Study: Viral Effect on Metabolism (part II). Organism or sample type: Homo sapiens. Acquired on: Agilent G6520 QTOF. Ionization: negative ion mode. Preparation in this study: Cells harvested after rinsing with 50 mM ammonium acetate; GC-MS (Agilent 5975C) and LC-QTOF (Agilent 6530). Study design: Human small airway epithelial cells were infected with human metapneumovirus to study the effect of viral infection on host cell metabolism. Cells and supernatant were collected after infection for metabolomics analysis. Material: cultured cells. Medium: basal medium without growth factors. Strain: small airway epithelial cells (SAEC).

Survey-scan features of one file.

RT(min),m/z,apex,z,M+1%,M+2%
13.08,395.929,1.2e3,-,-,-
13.10,301.065,4.0e3,-,-,-
13.10,250.031,2.8e3,-,-,-
13.10,204.005,1.9e3,-,-,-
13.10,225.989,1.8e3,-,-,-
13.10,463.294,1.4e3,-,-,-
13.10,133.032,1.3e3,-,-,-
13.11,415.010,1.7e3,-,-,-
13.11,330.979,1.4e3,-,-,-
13.11,465.005,1.2e3,-,-,-
13.13,369.008,1.9e3,-,-,-
13.13,228.047,1.7e3,-,-,-
13.13,380.098,1.5e3,-,-,-
13.13,355.035,1.4e3,-,-,-
13.13,266.002,1.3e3,-,-,-
13.13,366.059,1.3e3,-,-,-
13.15,566.036,2.6e3,-,-,-
13.15,390.991,2.6e3,-,-,-
13.15,399.039,2.3e3,-,-,-
13.15,522.069,1.9e3,-,-,-
13.15,506.095,1.5e3,-,-,-
13.15,186.003,1.5e3,-,-,-
13.15,480.979,1.4e3,-,-,-
13.16,544.051,4.2e3,-,-,-
13.16,853.117,3.1e3,1,39,-
13.16,399.036,2.0e3,-,-,-
13.16,550.061,1.9e3,-,-,-
13.16,560.025,1.5e3,-,-,-
13.16,847.109,1.3e3,-,-,-
13.18,869.092,1.9e3,-,-,-
13.18,984.006,1.3e3,-,-,-
13.18,735.068,1.2e3,-,-,-
13.21,222.037,2.0e3,-,-,-
13.23,684.082,2.0e3,-,-,-
13.23,578.009,1.7e3,-,-,-
13.23,605.998,1.2e3,-,-,-
13.28,132.026,1.2e3,-,-,-
13.31,167.022,2.3e3,-,-,-
13.31,182.044,1.6e3,-,-,-
13.31,490.292,1.5e3,-,-,-
13.31,351.090,1.4e3,-,-,-
13.31,460.295,1.4e3,-,-,-
13.33,445.281,1.6e3,-,-,-
13.33,603.348,1.6e3,1,47,-
13.33,294.905,1.5e3,-,-,-
13.33,176.980,1.5e3,-,-,-
13.33,501.272,1.4e3,-,-,-
13.33,637.351,1.3e3,-,-,-
13.35,488.282,2.2e3,-,-,-
13.35,388.133,1.3e3,-,-,-
13.36,517.285,2.3e3,-,-,-
13.36,180.992,1.8e3,-,-,-
13.36,347.210,1.7e3,-,-,-
13.36,156.948,1.2e3,-,-,-
13.38,502.251,1.6e3,-,-,-
13.40,304.172,1.9e3,-,-,-
13.40,271.080,1.7e3,-,-,-
13.40,662.371,1.3e3,-,-,-
13.41,249.029,3.9e3,-,-,-
13.41,274.053,2.2e3,-,-,-
13.41,450.313,1.8e3,-,-,-
13.41,635.358,1.8e3,1,51,-
13.41,318.262,1.4e3,-,-,-
13.41,565.315,1.4e3,-,-,-
13.41,318.146,1.3e3,-,-,-
13.43,61.989,2.1e3,-,-,-
13.43,297.202,1.9e3,-,-,-
13.43,262.076,1.8e3,-,-,-
13.45,463.288,2.7e3,-,-,-
13.45,334.144,1.7e3,-,-,-
13.45,499.287,1.2e3,-,-,-
13.46,503.278,1.9e3,-,-,-
13.46,462.278,1.7e3,-,-,-
13.46,446.252,1.5e3,-,-,-
13.46,388.137,1.3e3,-,-,-
13.48,391.248,2.2e3,-,-,-
13.48,273.240,1.3e3,-,-,-
13.50,461.287,3.7e3,-,-,-
13.50,444.245,1.7e3,-,-,-
13.50,592.330,1.3e3,-,-,-
13.50,309.079,1.2e3,-,-,-
13.51,475.299,2.3e3,-,-,-
13.51,460.305,1.8e3,-,-,-
13.51,529.287,1.6e3,-,-,-
13.51,289.075,1.2e3,-,-,-
13.53,182.059,1.5e3,-,-,-
13.53,245.113,1.4e3,-,-,-
13.53,242.079,1.4e3,-,-,-
13.55,96.970,1.6e3,-,-,-
13.55,406.246,1.3e3,-,-,-
13.56,445.275,1.3e3,-,-,-
13.56,530.299,1.3e3,-,-,-
13.58,365.230,2.3e3,-,-,-
13.58,580.963,2.0e3,-,-,-
13.58,230.987,1.9e3,-,-,-
13.58,253.072,1.8e3,-,-,-
13.58,540.311,1.3e3,-,-,-
13.58,116.999,1.2e3,-,-,-
13.60,392.240,1.3e3,-,-,-
13.60,225.078,1.2e3,-,-,-
